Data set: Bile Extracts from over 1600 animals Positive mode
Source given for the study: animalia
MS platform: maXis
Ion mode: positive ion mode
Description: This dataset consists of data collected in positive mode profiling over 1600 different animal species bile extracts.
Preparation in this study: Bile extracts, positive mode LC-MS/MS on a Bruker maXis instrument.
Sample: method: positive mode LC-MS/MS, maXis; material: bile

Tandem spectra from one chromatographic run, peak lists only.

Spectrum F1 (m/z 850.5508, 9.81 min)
# mz|abundance
146.9823|95.2
147.9794|2.7
164.9940|2.9
184.0656|2.6
188.0039|3.2
265.2525|2.6
467.2613|3.1
478.3223|3.3
577.4510|5.2
577.5178|16.3
578.4810|8.3
578.5228|7.4
597.4733|2.6
598.4906|4.2
599.3813|3.6
599.4930|47.7
600.4532|4.6
600.5040|17.1
601.4992|4.5
721.4888|3.2
722.4707|3.7
723.3223|2.8
723.3623|5.9
723.4920|63.7
724.3809|2.5
724.4996|22.8
725.4534|3.2
725.4951|6.6
780.5511|6.4
781.5611|4.0
782.4049|4.9
782.4802|12.6
782.5700|100.0
783.4503|7.1
783.5679|38.7
784.5499|9.5

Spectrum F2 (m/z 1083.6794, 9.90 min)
# mz|abundance
146.9827|4.2
321.1453|4.1
421.2306|100.0
422.2333|20.5
423.2399|2.3
749.5122|2.9
750.5161|2.1
782.5638|2.1
808.5862|15.5
809.5863|10.0
810.6018|2.6

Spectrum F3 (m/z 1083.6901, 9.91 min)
# mz|abundance
146.9796|4.3
321.1454|2.3
421.2306|100.0
422.2354|23.5
423.2357|5.8
625.5255|3.5
749.5035|5.4
782.5502|2.6
808.5830|18.9
809.5789|11.9
810.5889|2.5

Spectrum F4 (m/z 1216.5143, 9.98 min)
# mz|abundance
146.9798|16.2
226.9467|6.4
549.2790|5.4
625.5119|12.0
723.4985|14.2
724.4995|7.8
749.4349|10.2
749.5043|19.3
750.5060|12.7
751.4747|7.0
771.5723|4.4
781.5591|5.4
782.5085|14.0
782.5637|26.6
783.4955|6.9
783.5824|13.7
784.5466|6.0
796.5174|7.4
796.5879|5.4
797.5855|6.9
808.4124|4.6
808.5822|100.0
809.5480|43.7
809.5887|63.9
810.5660|15.2
832.5667|10.1
866.5392|4.8
876.5762|12.4
877.5676|9.5
944.5260|4.5

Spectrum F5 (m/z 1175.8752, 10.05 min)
# mz|abundance
146.9742|4.9
184.0724|57.3
488.8397|4.7
625.5112|6.3
700.5511|4.0
723.4969|7.6
749.5342|4.4
750.4905|4.8
750.5359|4.3
756.5527|7.2
757.5498|6.1
760.5753|15.7
761.5872|7.6
780.5469|10.0
782.2393|4.9
782.5623|76.9
783.4641|6.5
783.5627|31.7
783.7988|3.9
784.5786|18.1
785.5861|3.9
786.6095|15.6
787.5951|17.5
788.6328|6.3
796.5428|4.6
796.6075|4.5
797.5982|4.5
808.4419|10.3
808.5860|100.0
809.3307|4.1
809.4567|4.4
809.5827|41.3
810.5836|14.9
850.5674|5.3
876.5632|12.7

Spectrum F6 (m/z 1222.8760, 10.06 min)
# mz|abundance
135.0013|5.4
146.9853|13.2
147.9825|5.3
263.2047|6.0
599.4719|5.4
600.4634|5.5
603.5363|8.7
625.5094|15.2
626.5001|6.7
723.4781|9.5
724.4782|4.9
724.5181|6.9
749.5368|22.9
750.5001|10.1
751.5167|4.9
756.5251|5.0
780.4505|4.7
780.5560|5.2
782.4645|8.3
782.5743|66.5
783.4844|6.3
783.5744|19.5
783.6389|5.9
784.5325|6.0
784.5796|6.2
796.5619|8.7
797.5824|5.1
808.5805|100.0
809.4642|7.1
809.5778|63.6
810.4361|6.5
810.4961|5.3
810.5741|17.2
817.5559|4.8
876.5817|7.6
955.4031|5.5

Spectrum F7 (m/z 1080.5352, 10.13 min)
# mz|abundance
146.9825|23.4
164.9940|2.5
226.9517|3.1
421.2330|10.2
465.2409|2.2
553.4521|12.1
554.4625|5.7
599.5050|2.6
603.5211|5.9
625.3911|3.3
625.4354|4.5
625.4931|6.2
625.5202|11.3
626.5297|3.5
725.4978|2.2
749.5141|20.8
750.5206|9.5
751.4404|2.8
751.5212|3.3
782.5667|10.6
783.5643|3.5
783.5964|4.4
796.5777|2.2
806.5757|4.1
808.3391|3.3
808.3797|2.7
808.5844|100.0
809.3747|4.4
809.5920|35.9
810.4824|2.4
810.5355|2.6
810.5839|13.7
811.5695|2.2
876.5159|4.7
876.5728|4.6
877.5645|2.9

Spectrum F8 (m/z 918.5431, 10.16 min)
# mz|abundance
146.9816|90.2
164.9946|5.1
184.0912|3.4
213.0694|3.2
383.2482|3.3
415.2226|2.9
526.3286|4.8
527.3103|3.4
529.5010|3.0
575.4939|3.2
577.5182|14.8
578.5121|7.0
597.4714|2.9
598.4949|3.5
599.3792|3.8
599.5034|37.5
600.4482|4.0
600.5041|13.0
601.5015|6.9
625.5163|4.4
721.4844|6.4
723.3658|3.2
723.4969|54.0
724.4301|6.0
724.4974|26.3
725.5006|9.4
749.5308|4.5
780.5641|8.2
781.5543|4.9
782.3018|3.2
782.3741|5.6
782.4462|9.5
782.5684|100.0
783.5712|66.0
784.5558|17.0
808.5626|6.8

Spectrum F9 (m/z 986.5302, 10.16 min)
# mz|abundance
146.9789|25.9
184.0691|5.2
577.4941|8.8
578.5075|5.4
599.3445|4.8
599.4413|6.9
599.5007|5.5
600.5100|8.6
604.5201|4.3
721.4547|5.0
723.4268|6.8
723.4877|33.6
724.4938|11.1
725.4896|6.1
749.4968|5.2
780.4622|5.4
780.5346|8.9
781.5615|7.0
782.5655|100.0
783.4150|5.8
783.5688|46.7
784.5232|10.3
784.5811|7.9
796.5687|5.8
797.5847|6.4
808.5186|5.6
808.5939|19.5
809.5612|9.6
809.6134|9.1
810.5817|4.9
850.5623|4.4
928.5501|4.1

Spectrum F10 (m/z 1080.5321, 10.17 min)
# mz|abundance
109.0990|2.4
146.9837|8.8
164.9941|3.1
226.9473|5.1
421.1711|4.2
421.2226|8.2
465.2210|3.0
553.3608|3.4
553.4105|4.7
553.4659|15.0
554.4644|3.0
603.5103|2.7
625.4128|2.5
625.5054|9.9
626.5256|7.5
723.4930|2.4
749.5148|26.9
750.3739|2.7
750.4533|4.7
750.5181|13.6
751.5079|4.6
782.5554|3.7
783.5629|4.0
785.5750|3.1
804.5439|3.9
808.3932|4.9
808.5836|100.0
809.3907|2.5
809.5858|51.0
810.4869|3.9
810.5869|17.1
811.5835|3.3
876.5640|7.5
877.5750|4.6
944.5551|3.2

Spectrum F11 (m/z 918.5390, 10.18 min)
# mz|abundance
146.9838|58.4
147.9844|4.0
162.9509|3.2
184.0713|3.0
441.2438|4.4
467.1459|2.8
467.2447|3.1
478.3260|3.4
577.5144|14.6
578.4790|3.3
578.5224|9.9
597.4755|5.9
599.4001|3.5
599.5009|34.2
600.4424|4.4
600.4927|17.5
601.5283|2.7
721.4842|6.0
723.4896|34.1
724.4239|8.6
724.5022|17.8
725.5082|7.3
750.5151|3.6
780.5602|9.4
781.5220|3.7
782.3636|2.7
782.4045|4.7
782.5726|100.0
782.9940|3.3
783.5689|40.6
784.5612|11.0
784.6081|8.4
808.5817|2.9
809.5899|3.0
848.5383|2.7

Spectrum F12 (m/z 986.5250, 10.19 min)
# mz|abundance
146.9822|34.8
354.8967|4.5
521.3806|4.8
577.5118|7.8
599.4890|30.7
600.4604|4.8
604.5006|4.8
625.4459|7.6
722.3838|5.0
723.4272|12.0
723.4864|30.2
724.4941|13.6
725.3999|4.3
725.4975|6.3
749.5139|5.0
750.4575|6.4
750.4923|5.9
780.5372|11.3
782.3842|5.9
782.5640|100.0
783.5672|53.3
784.5013|11.9
784.5740|15.0
808.5356|6.7
808.5931|7.7
809.5803|6.0
850.5207|4.6

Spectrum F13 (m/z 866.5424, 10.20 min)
# mz|abundance
109.1070|7.5
146.9794|100.0
184.0708|12.3
524.3094|5.4
591.5311|19.0
603.5254|30.8
604.5389|13.0
605.5479|8.4
613.5178|23.1
614.5078|17.6
615.5355|6.5
625.4382|14.7
625.5129|21.6
626.4982|9.0
626.5281|9.9
627.5416|5.9
724.4789|7.1
737.5120|26.1
738.4553|7.2
738.5192|7.6
749.5072|32.2
750.4289|7.1
750.4893|15.8
751.4177|6.4
751.5224|5.5
782.5584|9.0
783.5255|6.6
796.5744|56.2
797.5831|26.6
798.5952|15.9
808.4319|6.8
808.5732|83.7
809.5589|21.4
809.5963|24.2
810.5711|10.6
866.5422|5.7

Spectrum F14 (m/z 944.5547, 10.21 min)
# mz|abundance
146.9828|51.8
147.9813|3.4
465.1984|2.5
465.2376|2.6
603.5317|21.3
604.5319|7.8
605.5405|2.4
625.5157|42.4
626.5190|18.5
627.5253|3.0
749.5101|45.2
750.3986|2.1
750.5134|23.5
751.5036|7.4
751.5776|2.3
782.5486|3.5
808.4510|7.0
808.5808|100.0
809.5862|53.3
810.4073|2.2
810.4572|4.3
810.6024|11.6
811.5924|2.7
876.5211|2.3

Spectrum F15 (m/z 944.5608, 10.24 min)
# mz|abundance
146.9816|53.3
164.9936|3.3
603.5383|14.7
604.5323|5.1
605.5331|2.4
625.5192|33.1
626.5115|17.8
627.5341|2.3
749.3849|2.4
749.5154|37.8
750.5180|15.9
751.4331|2.4
751.5160|5.6
808.5793|100.0
809.5838|42.9
810.4976|3.2
810.5948|12.8
811.5693|2.0

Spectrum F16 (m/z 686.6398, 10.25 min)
# mz|abundance
685.2926|4.5
685.4240|45.8
686.4408|18.4
686.5025|9.6
686.6407|100.0

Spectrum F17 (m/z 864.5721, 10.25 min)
# mz|abundance
146.9818|100.0
164.9944|7.9
226.9586|5.8
234.1134|5.3
270.9687|5.5
455.2754|5.4
591.5357|6.5
603.5391|13.5
613.5221|40.1
614.4579|7.1
614.5211|20.4
615.5040|6.7
625.4496|8.9
625.5106|31.3
626.4594|7.9
626.5283|10.4
627.5190|5.6
723.4763|6.9
737.5001|27.7
738.5202|23.0
739.4849|6.4
749.4039|6.2
749.5131|26.2
750.5071|20.4
782.5514|10.9
794.5714|5.9
796.5681|37.8
797.4711|7.6
797.5887|22.1
798.5643|6.9
808.3641|6.5
808.4642|7.7
808.5769|60.7
809.4483|8.7
809.5289|7.0
809.5903|34.5

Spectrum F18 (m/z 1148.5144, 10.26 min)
# mz|abundance
146.9858|5.8
184.0481|3.7
184.0766|7.8
362.9113|3.6
446.9516|3.8
526.3216|3.7
625.5001|9.9
749.4293|5.7
749.4979|10.2
750.5134|8.9
782.5618|11.1
783.5634|4.3
808.4181|10.6
808.5804|100.0
809.5956|53.4
810.5037|6.3
810.5766|16.2
811.4695|3.8
811.5918|6.2
876.5656|14.9
877.5267|3.5
878.5812|4.2
908.5277|3.6
944.5309|3.9

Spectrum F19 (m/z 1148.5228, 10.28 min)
# mz|abundance
146.9813|12.2
184.0695|9.2
437.1734|4.5
599.4570|3.8
625.5040|6.9
626.5157|7.0
675.8154|4.3
712.4933|3.8
749.5096|18.2
750.5121|6.8
782.3283|3.9
782.5720|15.5
783.4908|5.2
783.5543|5.7
804.5591|4.6
808.3853|5.4
808.4635|10.5
808.5821|100.0
809.4300|7.1
809.4946|6.8
809.5958|41.7
810.5108|4.3
810.5583|7.5
810.5912|7.8
811.5761|4.8
850.5570|6.2
876.4843|4.1
876.5668|15.0
877.5546|6.1
878.5693|4.0

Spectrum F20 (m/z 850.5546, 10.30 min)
# mz|abundance
146.9830|97.3
164.9948|8.5
184.0767|3.6
239.2375|4.3
265.2549|3.3
313.1929|2.4
338.9705|2.4
526.3257|4.9
575.4869|3.8
576.5311|2.4
577.5187|21.3
578.5167|9.2
579.5085|3.9
597.4866|5.6
598.4781|3.0
599.4972|38.6
600.5051|19.4
601.4867|4.9
601.5137|5.0
721.4904|5.5
723.3083|3.8
723.3779|4.0
723.4908|58.3
724.3866|2.6
724.4796|16.3
725.5090|4.7
780.4667|2.6
780.5765|3.8
781.5672|3.6
782.3063|3.1
782.3666|2.9
782.5645|100.0
783.4197|3.9
783.5650|46.0
784.4487|2.5
784.5586|10.6

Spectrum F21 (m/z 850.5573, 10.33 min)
# mz|abundance
146.9375|3.1
146.9821|100.0
147.9875|3.5
164.9875|9.7
174.1629|2.3
188.0177|2.1
465.2307|2.4
467.2424|4.8
575.5324|2.9
577.5147|17.7
578.5004|6.1
597.4459|4.5
597.4860|4.7
599.4063|5.9
599.5067|40.9
600.4191|2.6
600.5087|12.8
601.4938|3.2
721.4733|5.6
722.5072|2.8
723.3627|3.1
723.4903|36.6
724.3751|3.3
724.4960|15.7
725.5006|5.6
780.5066|4.8
780.5529|5.7
781.5178|3.4
781.5578|5.4
782.2618|2.5
782.3201|3.1
782.3792|3.8
782.5720|83.0
783.4442|3.0
783.5698|48.1
784.5769|10.9

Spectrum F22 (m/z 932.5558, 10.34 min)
# mz|abundance
146.9824|60.3
147.9911|6.9
226.9303|5.5
226.9591|5.4
307.2295|5.2
325.2125|5.8
423.2392|5.5
599.4987|6.9
603.5137|11.6
611.4988|6.5
613.5215|12.3
625.4402|7.6
625.4778|9.9
625.5230|28.2
626.4913|12.5
626.5461|10.7
726.4397|5.9
737.4982|13.5
738.5182|14.0
749.4918|25.4
750.5103|14.0
782.5161|8.0
782.5717|18.9
783.5727|16.9
794.5925|11.4
796.5842|27.4
797.5431|7.8
797.5934|13.5
798.5611|6.3
808.2990|7.8
808.4227|6.9
808.5900|100.0
809.4790|5.8
809.5889|27.1
809.6564|6.8
810.5751|9.9

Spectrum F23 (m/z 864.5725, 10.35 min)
# mz|abundance
146.9822|100.0
164.9948|9.1
184.0676|6.2
185.0540|6.2
212.0758|6.7
265.2663|6.3
492.3343|6.6
591.5331|12.6
592.5302|11.5
599.5159|6.0
603.5432|25.3
604.5131|6.5
613.4407|6.7
613.5201|32.6
614.5147|22.3
615.4836|7.4
615.5326|6.3
625.4463|11.0
625.5093|50.7
626.5169|11.3
627.5502|7.3
723.5026|11.7
737.5060|33.2
738.5128|11.2
749.5116|39.2
750.5168|8.6
782.5759|9.8
783.5620|13.6
794.5612|13.4
796.5829|73.8
797.4075|8.4
797.5494|16.4
797.5867|24.7
808.5854|62.5
809.5890|19.2
810.5366|7.8

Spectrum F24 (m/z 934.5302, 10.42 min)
# mz|abundance
135.0006|8.1
146.9810|100.0
184.0660|6.3
216.9245|6.5
591.4930|7.2
591.5330|9.2
599.4838|12.8
599.5169|9.9
603.5455|8.5
604.5371|8.9
613.5186|19.7
625.5203|29.5
626.5145|19.4
627.5247|11.4
723.4509|7.1
737.4361|5.9
737.5010|33.1
738.5255|14.6
749.4927|38.9
750.4496|5.8
750.5135|26.9
751.4904|15.3
782.5522|22.4
783.4667|8.4
783.5670|13.4
785.5775|5.8
796.4291|6.2
796.4733|6.7
796.5366|19.6
796.5855|58.4
797.5992|13.5
798.5759|5.8
808.4655|7.1
808.5890|75.2
809.5751|34.0
810.5850|13.1

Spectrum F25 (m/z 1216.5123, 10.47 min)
# mz|abundance
146.9758|18.0
625.5292|11.1
723.4621|8.7
749.4280|6.0
749.5067|7.6
750.5107|11.3
751.5193|6.2
782.4426|5.0
782.4974|9.9
782.5693|35.4
783.5610|8.3
796.5864|6.2
806.5793|5.5
808.4734|6.0
808.5829|100.0
809.5848|52.2
810.5860|20.1
811.5845|8.4
876.4198|6.5
876.4987|8.3
876.5698|12.4
877.5768|15.3
944.5520|9.8
945.5654|5.0

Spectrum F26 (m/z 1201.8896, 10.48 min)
# mz|abundance
146.9808|16.0
184.0846|2.8
362.9229|3.8
421.2477|4.5
577.4062|2.8
603.5093|4.3
625.5156|24.2
626.5025|4.0
723.4861|3.0
724.4733|3.2
738.4704|2.8
749.5088|28.1
750.5186|12.8
751.5408|2.8
756.5222|3.7
780.5267|3.5
780.5746|3.0
782.4973|5.6
782.5588|9.5
783.4918|6.6
783.5787|6.5
796.5829|7.3
797.5857|4.2
804.4735|2.8
808.3570|4.9
808.5206|26.4
808.5885|100.0
809.4287|2.9
809.5049|12.8
809.5854|40.6
810.5939|18.6
832.5715|4.1
876.5634|5.9
877.5570|3.2
945.5881|4.1

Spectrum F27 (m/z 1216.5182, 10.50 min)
# mz|abundance
146.9805|9.4
147.0231|6.1
198.0971|5.8
226.9492|7.0
626.5062|5.5
723.4924|5.7
749.5230|16.3
750.5020|8.7
750.5412|9.7
782.5581|24.4
783.5327|9.9
783.5866|7.4
796.5712|8.8
797.5850|5.6
806.5584|5.9
808.4260|13.3
808.5811|100.0
809.5826|57.4
810.5876|24.6
811.5856|7.0
832.6000|6.2
871.7925|6.1
876.4475|6.5
876.5261|6.5
876.5854|13.2
877.5875|10.7
944.4980|9.6

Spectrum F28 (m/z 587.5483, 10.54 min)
# mz|abundance
587.4102|3.4
587.4683|18.3
587.5460|100.0

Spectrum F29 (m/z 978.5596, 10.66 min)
# mz|abundance
226.9443|6.4
587.5450|5.8
749.5062|13.5
750.4684|8.3
751.5115|5.0
780.4062|5.1
782.4663|7.8
782.5593|24.2
783.5275|9.5
783.5748|11.6
784.5620|5.1
806.5995|5.3
808.4472|5.3
808.5891|100.0
809.3528|4.9
809.4583|5.2
809.5898|67.8
810.5784|10.4
811.5861|5.1
876.5381|6.1
876.5823|11.1
877.4508|5.6
877.5748|10.0

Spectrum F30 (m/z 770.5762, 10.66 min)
# mz|abundance
146.9818|16.0
184.0740|100.0
185.0686|5.7
191.9909|3.3
226.9556|22.8
267.1665|2.8
270.9935|3.5
362.9268|8.4
430.9208|5.7
587.5054|7.9
588.5035|3.5
707.5031|4.4
711.5032|13.7
712.4707|6.9
712.5268|3.8
761.5356|3.3
768.5280|4.3
768.5761|4.3
